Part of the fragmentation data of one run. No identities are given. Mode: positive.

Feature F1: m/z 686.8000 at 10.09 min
117.0902: 0.245
157.1224: 0.093
215.1494: 0.125
667.4551: 0.446
667.7959: 0.653
668.1275: 0.133
668.4567: 0.135
684.4906: 0.097
685.1381: 0.181
686.7993: 1.000

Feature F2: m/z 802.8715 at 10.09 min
81.0316: 0.282
87.0441: 0.721
175.1333: 0.193
783.5363: 0.276
787.2068: 0.203
795.5610: 0.229
799.2291: 0.186
800.5490: 1.000
800.8837: 0.585
801.2270: 0.867

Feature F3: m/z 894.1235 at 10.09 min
87.0449: 0.086
157.1250: 0.090
261.1701: 0.086
365.1401: 0.059
784.1763: 0.060
890.5640: 0.065
891.1360: 0.205
891.6562: 0.234
892.1509: 0.079
894.1219: 1.000

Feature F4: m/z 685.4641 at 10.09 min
157.1048: 0.401
244.1750: 0.584
313.2025: 0.452
337.1071: 0.496
466.3010: 0.628
667.4476: 0.591
667.7793: 1.000
668.1221: 0.978
680.1592: 0.598
683.4613: 0.474

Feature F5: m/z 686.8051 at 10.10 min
99.0845: 0.071
215.1446: 0.080
267.1790: 0.071
305.8712: 0.072
667.7919: 0.228
668.1260: 0.229
683.4612: 0.084
684.4874: 0.135
684.8154: 0.086
686.7980: 1.000

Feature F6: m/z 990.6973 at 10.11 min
505.3338: 0.043
679.4656: 0.053
737.4970: 0.055
986.6824: 0.068
987.2119: 0.142
987.7105: 0.160
988.2117: 0.117
988.6640: 0.354
989.1653: 0.305
990.6891: 1.000

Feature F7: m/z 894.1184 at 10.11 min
87.0438: 0.169
302.7057: 0.068
337.0962: 0.070
783.5506: 0.086
815.0650: 0.056
883.9428: 0.091
891.1540: 0.090
891.6458: 0.194
892.1454: 0.179
894.1204: 1.000

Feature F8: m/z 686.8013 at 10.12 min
81.0298: 0.090
117.0898: 0.098
186.1212: 0.094
247.1561: 0.063
667.4604: 0.227
667.7908: 0.211
668.1286: 0.095
684.4875: 0.070
684.8192: 0.076
686.8009: 1.000

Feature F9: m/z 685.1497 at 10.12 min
87.0463: 0.500
99.0784: 0.471
101.0662: 0.471
115.0723: 0.638
117.0917: 1.000
215.1451: 0.478
233.1723: 0.428
505.3330: 0.544
683.4401: 0.515
685.1475: 0.420

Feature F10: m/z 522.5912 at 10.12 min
154.9612: 0.014
186.1281: 0.018
190.9026: 0.016
270.3161: 0.030
337.0938: 0.013
454.1243: 0.015
476.6925: 0.014
519.3857: 0.014
520.2737: 0.015
522.5969: 1.000

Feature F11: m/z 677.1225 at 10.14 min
117.0903: 0.048
233.1733: 0.045
337.1043: 0.391
338.1075: 0.088
365.1360: 1.000
366.1402: 0.114
631.4088: 0.031
673.4858: 0.034
675.4565: 0.087
677.1209: 0.247

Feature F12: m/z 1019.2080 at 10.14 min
87.0441: 0.111
989.6890: 0.130
990.1932: 0.138
1015.2031: 0.123
1015.7194: 0.092
1016.2216: 0.291
1016.7306: 0.181
1017.2225: 0.094
1017.6984: 0.789
1019.2127: 1.000

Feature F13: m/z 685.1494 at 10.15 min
101.0949: 0.432
117.0886: 0.401
176.1353: 0.432
185.1153: 0.396
343.8913: 0.401
429.2899: 0.427
445.2763: 0.349
447.2971: 1.000
467.3121: 0.354
685.1440: 0.698

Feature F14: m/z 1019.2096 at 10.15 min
87.0442: 0.068
175.1313: 0.065
447.2997: 0.066
1015.2076: 0.094
1015.7257: 0.100
1016.2315: 0.182
1016.7339: 0.171
1017.2305: 0.094
1017.6982: 0.648
1019.2128: 1.000

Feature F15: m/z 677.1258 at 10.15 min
81.0308: 0.058
117.0910: 0.047
267.1801: 0.038
337.1059: 0.520
338.1115: 0.039
365.1349: 1.000
366.1407: 0.223
607.3948: 0.047
675.4509: 0.089
677.1248: 0.296

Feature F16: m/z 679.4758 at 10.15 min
337.1047: 0.443
338.1068: 0.100
365.1354: 1.000
366.1373: 0.258
367.1420: 0.045
663.4619: 0.042
676.7891: 0.208
677.1200: 0.242
677.4104: 0.224
677.7985: 0.046

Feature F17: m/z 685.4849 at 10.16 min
87.0438: 0.675
117.0895: 1.000
157.1025: 0.432
175.1310: 0.447
247.8278: 0.436
273.1860: 0.553
305.8686: 0.428
563.3804: 0.618
621.4224: 0.459
679.4554: 0.477

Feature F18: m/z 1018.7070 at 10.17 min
87.0426: 0.073
117.0909: 0.040
505.3426: 0.038
990.6849: 0.039
1014.2371: 0.032
1015.2020: 0.053
1015.7109: 0.083
1016.2358: 0.178
1016.7249: 0.175
1018.7048: 1.000

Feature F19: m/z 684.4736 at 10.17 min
117.0902: 0.840
157.1216: 0.509
175.1304: 0.543
186.1258: 1.000
215.1457: 0.564
366.1371: 0.677
438.2886: 0.604
505.3262: 0.573
679.4688: 0.660
684.4636: 0.703

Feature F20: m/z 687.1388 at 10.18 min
81.0314: 0.033
117.0913: 0.075
273.1855: 0.036
305.8736: 0.038
389.2537: 0.033
679.4761: 0.040
684.8116: 0.071
685.1486: 0.058
685.4344: 0.168
687.1371: 1.000

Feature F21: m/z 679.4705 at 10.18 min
337.1049: 0.496
338.1089: 0.073
365.1364: 1.000
366.1437: 0.205
676.7901: 0.219
677.1213: 0.189
677.4060: 0.193
677.4526: 0.192
677.7919: 0.113
679.4610: 0.099

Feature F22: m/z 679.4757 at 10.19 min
117.0890: 0.070
247.8307: 0.062
267.1811: 0.074
337.1038: 0.477
338.1078: 0.100
365.1360: 1.000
366.1398: 0.238
676.7884: 0.209
677.1188: 0.360
677.4125: 0.219

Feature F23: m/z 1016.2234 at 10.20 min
87.0444: 0.256
203.1270: 0.214
621.4183: 0.228
679.4652: 0.278
735.4985: 0.206
795.5446: 0.315
912.6430: 0.214
971.6858: 0.209
995.2000: 0.253
1016.2215: 1.000

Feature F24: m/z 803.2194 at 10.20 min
87.0427: 0.096
380.2501: 0.066
799.4967: 0.060
800.5316: 0.139
800.5737: 0.085
800.9020: 0.145
801.2077: 0.131
801.2360: 0.144
801.5536: 0.181
803.2220: 1.000

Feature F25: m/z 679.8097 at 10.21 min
99.0798: 0.122
117.0910: 0.095
337.1050: 0.496
338.1111: 0.127
365.1349: 1.000
366.1389: 0.219
676.7888: 0.158
677.1235: 0.240
677.4102: 0.273
677.7931: 0.105

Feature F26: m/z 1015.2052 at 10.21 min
81.0304: 0.336
87.0441: 0.586
117.0912: 0.458
175.1302: 0.278
447.2943: 0.417
505.3371: 0.386
853.5849: 0.346
995.1730: 0.383
1013.2341: 0.278
1015.1943: 1.000

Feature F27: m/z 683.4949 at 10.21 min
87.0439: 0.508
117.0908: 0.907
233.1739: 0.510
305.8716: 0.477
365.1334: 0.725
366.1375: 0.758
389.2486: 0.827
438.2879: 0.661
621.4147: 0.816
679.4657: 1.000

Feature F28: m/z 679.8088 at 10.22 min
117.0900: 0.135
337.1026: 0.518
338.1086: 0.099
365.1341: 1.000
366.1387: 0.281
621.4196: 0.094
676.7875: 0.189
677.1177: 0.139
677.4116: 0.228
677.4479: 0.186

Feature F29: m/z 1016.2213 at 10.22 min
87.0444: 0.402
117.0905: 0.238
563.3788: 0.186
621.4085: 0.197
679.4597: 0.263
853.5826: 0.249
994.6819: 0.255
995.1853: 0.163
995.6852: 0.228
1016.2186: 1.000

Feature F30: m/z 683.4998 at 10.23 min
87.0452: 0.571
117.0906: 1.000
186.1233: 0.380
305.8712: 0.412
365.1352: 0.448
366.1403: 0.494
447.2923: 0.486
496.3290: 0.397
621.4186: 0.542
679.4661: 0.625

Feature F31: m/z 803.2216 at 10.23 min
87.0447: 0.076
117.0919: 0.073
783.5404: 0.052
783.8765: 0.077
795.5650: 0.049
800.5429: 0.127
800.8851: 0.238
801.2325: 0.206
801.5724: 0.226
803.2190: 1.000

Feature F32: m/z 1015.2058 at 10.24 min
87.0432: 0.348
117.0908: 0.382
505.3311: 0.303
563.3741: 0.311
679.4529: 0.255
795.5413: 0.309
911.6389: 0.270
994.6711: 0.294
995.6819: 0.343
1015.2107: 1.000

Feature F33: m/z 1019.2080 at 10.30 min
87.0433: 0.023
679.4620: 0.025
737.5005: 0.027
796.5499: 0.019
1015.7051: 0.040
1016.2266: 0.088
1016.7304: 0.092
1017.2355: 0.083
1017.6836: 0.219
1019.2107: 1.000

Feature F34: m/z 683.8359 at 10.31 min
267.1810: 0.496
389.2542: 0.506
438.2871: 0.500
447.2919: 0.845
505.3354: 0.496
563.3740: 0.516
621.4224: 0.620
663.4540: 0.752
664.4623: 0.645
679.4670: 1.000

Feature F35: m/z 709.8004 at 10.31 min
365.1337: 0.960
366.1397: 0.245
686.8021: 0.812
687.1368: 1.000
687.4728: 0.665
687.8069: 0.393
706.1520: 0.349
706.4870: 0.278
706.8112: 0.212
707.4828: 0.184

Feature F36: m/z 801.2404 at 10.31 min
87.0430: 0.247
117.0881: 0.273
175.1346: 0.273
467.3110: 0.387
467.8134: 0.324
496.3221: 0.234
737.4937: 0.289
798.5234: 0.241
799.5424: 0.567
801.2383: 1.000

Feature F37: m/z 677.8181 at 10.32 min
99.0791: 0.202
117.0905: 0.238
247.8305: 0.198
337.1034: 0.363
365.1351: 1.000
439.2017: 0.198
447.2918: 0.227
495.2643: 0.278
551.3281: 0.256
663.4557: 0.446

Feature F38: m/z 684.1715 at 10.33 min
99.0805: 0.527
117.0907: 0.574
247.8293: 0.538
267.1780: 0.582
305.8721: 0.525
438.2867: 0.632
447.2935: 0.882
467.3119: 0.733
505.3296: 0.513
679.4597: 1.000

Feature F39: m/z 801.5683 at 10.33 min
117.0909: 0.343
383.2567: 0.259
447.2913: 0.396
467.3072: 0.393
496.3252: 0.343
505.3421: 0.279
563.3859: 0.259
621.4301: 0.288
799.5378: 0.408
801.5699: 1.000

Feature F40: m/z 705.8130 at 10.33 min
337.1043: 0.165
365.1358: 1.000
366.1344: 0.154
367.1379: 0.084
686.7971: 0.498
687.1335: 0.582
687.4728: 0.400
687.8007: 0.093
703.8231: 0.075
705.8134: 0.437

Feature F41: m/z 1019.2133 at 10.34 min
679.4521: 0.018
795.5375: 0.017
911.6256: 0.017
1015.2034: 0.024
1015.7086: 0.026
1016.2311: 0.133
1016.7343: 0.160
1017.2302: 0.063
1017.6886: 0.106
1019.2100: 1.000

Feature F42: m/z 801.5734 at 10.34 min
87.0448: 0.281
99.0809: 0.312
117.0884: 0.257
157.1225: 0.189
175.1322: 0.234
389.2485: 0.174
467.3124: 0.205
525.8474: 0.220
554.3762: 0.198
801.5710: 1.000

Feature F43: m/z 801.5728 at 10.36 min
389.2528: 0.283
409.2700: 0.288
409.7704: 0.250
438.7950: 0.278
554.3726: 0.292
737.5171: 0.326
795.5424: 0.340
799.2302: 0.257
799.5786: 0.361
801.5687: 1.000

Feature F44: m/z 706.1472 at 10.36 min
365.1375: 1.000
366.1401: 0.282
669.4289: 0.080
686.7991: 0.536
687.1376: 0.587
687.4698: 0.211
687.8049: 0.150
703.8196: 0.083
704.4871: 0.097
706.1477: 0.580

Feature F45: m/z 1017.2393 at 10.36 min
505.3357: 0.212
563.3819: 0.231
621.4206: 0.312
679.4645: 0.286
737.5046: 0.208
795.5374: 0.190
853.5773: 0.239
912.6352: 0.231
1015.7006: 0.221
1017.2359: 1.000

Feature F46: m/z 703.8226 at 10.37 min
87.0434: 0.214
117.0925: 0.177
247.8296: 0.139
365.1372: 1.000
366.1363: 0.335
387.2326: 0.137
585.9592: 0.116
699.9854: 0.214
700.4779: 0.214
701.4130: 0.192

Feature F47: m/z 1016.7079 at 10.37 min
87.0419: 0.546
447.2867: 0.797
563.3737: 0.888
621.4146: 0.931
679.4636: 0.963
737.5078: 0.973
795.5607: 0.540
853.5846: 0.973
911.6263: 0.867
969.6703: 1.000

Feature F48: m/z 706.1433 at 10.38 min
87.0452: 0.093
365.1360: 0.772
366.1447: 0.186
686.8062: 0.193
687.1345: 0.317
687.4681: 0.120
687.8121: 0.125
703.8186: 0.163
704.4948: 0.149
706.1425: 1.000

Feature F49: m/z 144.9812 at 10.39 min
121.9653: 1.000
131.9606: 0.141
144.9803: 0.280

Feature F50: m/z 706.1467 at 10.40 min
87.0432: 0.060
365.1343: 0.669
366.1359: 0.082
686.8010: 0.136
687.1340: 0.097
687.4516: 0.071
703.8206: 0.083
704.1675: 0.078
704.4908: 0.100
706.1461: 1.000

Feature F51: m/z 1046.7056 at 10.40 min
87.0454: 0.062
706.4987: 0.091
734.9696: 0.057
960.6599: 0.070
1018.6985: 0.134
1023.6975: 0.064
1044.2355: 0.171
1044.5725: 0.052
1044.7205: 0.220
1046.7178: 1.000

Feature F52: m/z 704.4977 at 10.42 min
81.0324: 0.132
87.0438: 0.127
203.1284: 0.156
233.1745: 0.162
305.8732: 0.209
365.1347: 1.000
366.1314: 0.129
447.2885: 0.254
679.4650: 0.166
704.4971: 0.595

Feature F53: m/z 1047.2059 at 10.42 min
87.0417: 0.034
115.0736: 0.038
392.4111: 0.031
966.1900: 0.038
1019.2154: 0.052
1024.1899: 0.044
1044.2323: 0.119
1044.7346: 0.230
1045.2316: 0.134
1047.2117: 1.000

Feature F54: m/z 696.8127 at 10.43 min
81.0298: 0.209
87.0456: 0.304
101.0944: 0.225
117.0918: 0.225
559.5211: 0.976
560.5200: 0.442
693.4714: 0.188
694.4819: 0.209
694.6846: 0.177
696.8040: 1.000

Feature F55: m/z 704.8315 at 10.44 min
81.0312: 0.213
87.0445: 0.499
117.0900: 0.200
175.1352: 0.232
186.1241: 0.173
244.1681: 0.181
365.1368: 1.000
366.1416: 0.243
687.1423: 0.170
704.8287: 0.420

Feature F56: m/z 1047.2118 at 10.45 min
87.0423: 0.126
563.3720: 0.045
959.6521: 0.034
1023.6973: 0.060
1024.2142: 0.034
1044.2349: 0.160
1044.7391: 0.263
1045.1777: 0.041
1045.2443: 0.184
1047.2057: 1.000

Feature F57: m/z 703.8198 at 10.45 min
87.0451: 0.490
117.0906: 0.506
215.1455: 0.279
247.8320: 0.309
345.2310: 0.242
365.1378: 1.000
679.4518: 0.242
699.9867: 0.240
700.4780: 0.277
703.8171: 0.646

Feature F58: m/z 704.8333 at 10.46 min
81.0312: 0.189
101.0973: 0.183
117.0902: 0.252
305.8757: 0.155
363.9107: 0.155
365.1346: 1.000
447.2992: 0.216
621.4197: 0.178
679.4653: 0.194
704.8351: 0.443

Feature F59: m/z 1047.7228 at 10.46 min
87.0437: 0.048
203.1260: 0.027
1023.7202: 0.031
1024.2152: 0.059
1024.7185: 0.028
1044.2280: 0.145
1044.7317: 0.121
1045.2393: 0.190
1045.7607: 0.110
1047.7264: 1.000

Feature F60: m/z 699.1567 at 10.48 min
81.0321: 0.459
87.0430: 0.417
99.0810: 0.382
117.0900: 0.548
186.1247: 0.326
559.5168: 0.671
560.5149: 0.497
696.1373: 0.665
696.4716: 1.000
696.8026: 0.590

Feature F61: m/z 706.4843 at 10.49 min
87.0435: 0.045
117.0906: 0.052
365.1330: 0.098
438.2877: 0.032
679.4527: 0.030
703.8190: 0.044
704.1514: 0.053
704.4913: 0.082
704.8329: 0.082
706.4846: 1.000

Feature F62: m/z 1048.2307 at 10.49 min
87.0446: 0.095
1023.7112: 0.047
1044.2185: 0.091
1044.7240: 0.090
1045.2433: 0.176
1045.7435: 0.219
1046.2438: 0.064
1046.6082: 0.048
1046.7104: 0.716
1048.2252: 1.000

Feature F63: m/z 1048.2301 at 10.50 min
87.0444: 0.031
795.5414: 0.031
1023.6980: 0.032
1044.2339: 0.043
1044.7272: 0.146
1045.2375: 0.114
1045.7610: 0.100
1046.2450: 0.073
1046.7039: 0.678
1048.2284: 1.000

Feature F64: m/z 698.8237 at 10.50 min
87.0438: 1.000
117.0904: 0.720
175.1341: 0.455
409.2686: 0.466
447.2967: 0.452
559.5203: 0.474
563.3816: 0.636
696.1313: 0.578
696.4785: 0.586
696.7977: 0.545

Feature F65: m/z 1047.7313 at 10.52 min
87.0442: 0.031
117.0866: 0.033
853.5913: 0.035
854.5856: 0.028
1024.2096: 0.033
1044.2318: 0.049
1044.7211: 0.070
1045.2505: 0.110
1045.7534: 0.109
1047.7250: 1.000

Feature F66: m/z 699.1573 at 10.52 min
81.0328: 0.568
87.0464: 0.546
117.0888: 0.639
215.1473: 0.540
438.2895: 0.582
447.2950: 1.000
467.3096: 0.424
505.3304: 0.455
696.1323: 0.490
696.4726: 0.590

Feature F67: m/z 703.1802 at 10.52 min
81.0305: 0.637
87.0436: 0.914
117.0899: 0.721
175.1342: 0.673
305.8708: 0.666
365.1369: 1.000
389.2518: 0.731
467.3112: 0.697
563.3783: 0.704
679.4583: 0.786

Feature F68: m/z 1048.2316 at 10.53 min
87.0436: 0.040
737.5027: 0.026
1023.7125: 0.022
1044.2196: 0.035
1044.7345: 0.069
1045.2435: 0.107
1045.7566: 0.131
1046.2593: 0.071
1046.7073: 0.293
1048.2347: 1.000

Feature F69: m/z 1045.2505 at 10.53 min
87.0450: 0.356
99.0809: 0.244
117.0912: 0.238
621.4114: 0.193
737.4898: 0.210
795.5381: 0.317
796.5443: 0.214
969.6663: 0.223
1024.2081: 0.315
1045.2548: 1.000

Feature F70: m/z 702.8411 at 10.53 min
81.0313: 0.479
117.0914: 1.000
175.1321: 0.487
186.1243: 0.451
305.8763: 0.463
365.1340: 0.811
447.2948: 0.524
496.3352: 0.542
621.4180: 0.448
699.4751: 0.564

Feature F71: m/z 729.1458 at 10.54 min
685.4352: 1.000
686.4388: 0.581
687.4460: 0.104
706.1428: 0.527
706.4801: 0.587
706.8217: 0.307
707.1566: 0.105
707.4796: 0.122
725.4884: 0.100
727.4716: 0.415

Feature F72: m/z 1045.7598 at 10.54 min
87.0433: 0.210
117.0895: 0.198
389.2518: 0.113
505.3359: 0.141
679.4567: 0.172
737.5093: 0.128
1024.2001: 0.116
1043.2683: 0.173
1044.2224: 0.456
1045.7574: 1.000

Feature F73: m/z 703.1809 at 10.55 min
87.0444: 0.621
117.0914: 0.919
365.1327: 0.536
389.2552: 0.704
447.2927: 1.000
496.3279: 0.488
505.3364: 0.818
563.3765: 0.558
679.4586: 0.627
699.4825: 0.520

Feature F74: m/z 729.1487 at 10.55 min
685.4361: 1.000
686.4421: 0.428
706.1537: 0.374
706.4917: 0.409
706.8162: 0.249
707.1492: 0.168
725.5944: 0.066
725.8248: 0.158
726.5042: 0.071
727.4711: 0.219

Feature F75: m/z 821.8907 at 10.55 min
802.8961: 0.318
803.2217: 0.347
803.5601: 0.219
803.8795: 0.186
818.5754: 0.105
819.5395: 0.109
819.9163: 0.344
820.1708: 0.154
820.2433: 0.245
821.8890: 1.000

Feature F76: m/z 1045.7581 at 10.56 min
87.0432: 0.161
175.1330: 0.143
447.2958: 0.115
563.3835: 0.103
621.4183: 0.166
622.4218: 0.111
737.5124: 0.152
911.6286: 0.112
1044.2286: 0.280
1045.7566: 1.000

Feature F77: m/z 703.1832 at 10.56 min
117.0910: 0.796
267.1764: 0.620
273.1872: 0.715
305.8734: 0.758
438.2924: 0.725
447.2931: 0.646
467.3050: 0.630
505.3347: 1.000
621.4193: 0.767
679.4600: 0.658

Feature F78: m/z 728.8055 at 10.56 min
685.4352: 1.000
686.4355: 0.392
687.4451: 0.135
706.1548: 0.418
706.4826: 0.556
706.8214: 0.483
707.1541: 0.226
725.1621: 0.170
725.4964: 0.235
725.8190: 0.143

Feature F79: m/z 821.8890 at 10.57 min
87.0433: 0.120
685.4279: 0.129
802.8956: 0.154
803.2198: 0.362
803.5545: 0.199
803.8913: 0.123
819.2578: 0.155
819.8975: 0.181
820.2401: 0.248
821.8868: 1.000

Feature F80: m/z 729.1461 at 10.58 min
685.4379: 1.000
686.4413: 0.433
706.1481: 0.559
706.4844: 0.736
706.8232: 0.521
707.1564: 0.229
707.4872: 0.137
725.4921: 0.145
725.8340: 0.154
727.4738: 0.504

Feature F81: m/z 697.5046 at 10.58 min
81.0309: 0.668
99.0793: 0.596
117.0913: 1.000
267.1743: 0.603
305.8722: 0.762
389.2521: 0.967
409.2664: 0.809
447.2931: 0.693
467.3102: 0.682
554.3723: 0.736

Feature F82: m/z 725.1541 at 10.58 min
87.0461: 0.075
365.1349: 0.064
685.4388: 1.000
686.4415: 0.429
687.4355: 0.082
706.1541: 0.344
706.4774: 0.194
706.8225: 0.174
721.5091: 0.078
725.1617: 0.160

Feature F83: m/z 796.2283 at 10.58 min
117.0907: 0.432
389.2567: 0.487
438.2889: 0.506
447.2928: 0.320
496.3304: 0.386
525.3466: 0.342
554.3718: 0.335
583.3874: 0.357
793.4965: 1.000
794.5175: 0.417

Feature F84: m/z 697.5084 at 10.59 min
101.0964: 0.536
117.0903: 1.000
186.1245: 0.656
267.1786: 0.740
325.2202: 0.560
409.2648: 0.650
438.2886: 0.967
447.2980: 0.506
467.3145: 0.749
505.3305: 0.667

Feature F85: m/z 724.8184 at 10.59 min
685.4362: 1.000
686.4374: 0.443
687.4381: 0.127
706.1564: 0.371
706.4864: 0.272
706.8178: 0.210
707.1554: 0.068
721.5007: 0.138
723.1644: 0.069
724.8177: 0.355

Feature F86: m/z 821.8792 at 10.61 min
81.0285: 0.080
87.0456: 0.177
706.4721: 0.084
802.8885: 0.273
803.2180: 0.304
803.5541: 0.164
803.8809: 0.103
819.8962: 0.145
820.2274: 0.359
821.8878: 1.000

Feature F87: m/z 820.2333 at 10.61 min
87.0439: 0.639
706.4809: 0.592
706.8177: 0.468
786.5425: 0.361
802.8823: 0.692
803.2197: 0.426
803.5693: 0.527
816.0580: 0.953
816.5601: 0.941
820.2404: 1.000

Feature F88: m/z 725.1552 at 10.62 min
685.4346: 1.000
686.4362: 0.374
687.4519: 0.091
706.1525: 0.338
706.4841: 0.461
706.8281: 0.202
707.1512: 0.111
723.1733: 0.090
723.5050: 0.209
725.1588: 0.784

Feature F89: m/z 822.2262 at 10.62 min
81.0320: 0.135
87.0439: 0.141
203.1336: 0.126
802.8936: 0.300
803.2336: 0.318
804.2317: 0.136
818.5787: 0.132
820.2432: 0.547
820.5636: 0.272
822.2289: 1.000

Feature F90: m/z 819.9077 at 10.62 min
677.4371: 0.194
802.8803: 0.261
803.2114: 0.221
816.0622: 1.000
816.5695: 0.686
817.0776: 0.378
817.5437: 0.278
817.6251: 0.234
818.2617: 0.321
819.9095: 0.338

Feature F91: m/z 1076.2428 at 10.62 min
87.0435: 0.082
457.2834: 0.109
515.3029: 0.100
706.1533: 0.122
821.5147: 0.084
1047.7153: 0.269
1048.2274: 0.385
1073.7802: 0.080
1074.2725: 0.144
1076.2334: 1.000

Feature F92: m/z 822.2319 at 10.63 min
802.9005: 0.170
803.2221: 0.120
803.5595: 0.123
803.8903: 0.139
818.9146: 0.077
819.0759: 0.066
819.8969: 0.304
820.2344: 0.287
820.5651: 0.572
822.2209: 1.000

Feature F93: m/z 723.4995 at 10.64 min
117.0925: 0.081
229.1388: 0.085
685.3702: 0.096
685.4349: 1.000
686.4357: 0.417
706.1639: 0.110
706.4778: 0.135
721.5118: 0.185
721.8495: 0.083
723.4937: 0.233

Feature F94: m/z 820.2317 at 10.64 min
87.0455: 0.601
157.1181: 0.438
706.1564: 0.449
802.8835: 0.433
803.5562: 0.730
816.0615: 1.000
816.5655: 0.792
817.5729: 0.438
818.5930: 0.882
820.2219: 0.500

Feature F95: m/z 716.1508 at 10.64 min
81.0296: 0.225
87.0428: 0.425
712.4754: 0.253
712.8173: 0.219
713.0113: 0.228
713.1532: 0.159
713.4759: 0.266
714.1721: 0.247
714.4797: 0.266
716.1499: 1.000

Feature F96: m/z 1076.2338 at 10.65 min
203.1261: 0.066
1047.7220: 0.237
1048.2317: 0.270
1053.2378: 0.061
1072.6743: 0.058
1073.2268: 0.198
1073.7432: 0.172
1074.1880: 0.057
1074.2668: 0.113
1076.2245: 1.000

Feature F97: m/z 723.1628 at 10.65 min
87.0434: 0.263
283.2673: 0.097
389.2509: 0.097
496.3216: 0.083
685.4339: 1.000
686.4302: 0.230
719.4914: 0.130
720.4580: 0.088
721.5146: 0.170
723.1629: 0.254

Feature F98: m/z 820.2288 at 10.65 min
87.0429: 0.387
175.1296: 0.226
226.9433: 0.300
706.8246: 0.257
806.8821: 0.304
815.5445: 0.322
816.0542: 0.661
816.5627: 0.713
817.0558: 0.404
818.5768: 1.000

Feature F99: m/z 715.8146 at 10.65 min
87.0424: 0.200
117.0918: 0.137
233.1730: 0.128
247.1572: 0.117
379.2350: 0.121
443.3481: 0.119
711.8072: 0.135
712.1467: 0.240
713.5466: 0.121
715.8181: 1.000

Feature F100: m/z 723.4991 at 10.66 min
87.0427: 0.164
305.8742: 0.120
685.4319: 1.000
686.4413: 0.543
706.1465: 0.122
706.4843: 0.120
719.8219: 0.080
720.8233: 0.083
721.5056: 0.239
723.4992: 0.680

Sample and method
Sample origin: Homo sapiens
Instrument: maXis
Study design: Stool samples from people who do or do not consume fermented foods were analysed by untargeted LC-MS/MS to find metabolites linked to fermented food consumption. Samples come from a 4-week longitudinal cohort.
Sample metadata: material: feces
Title: Danone fermentation study
Accession: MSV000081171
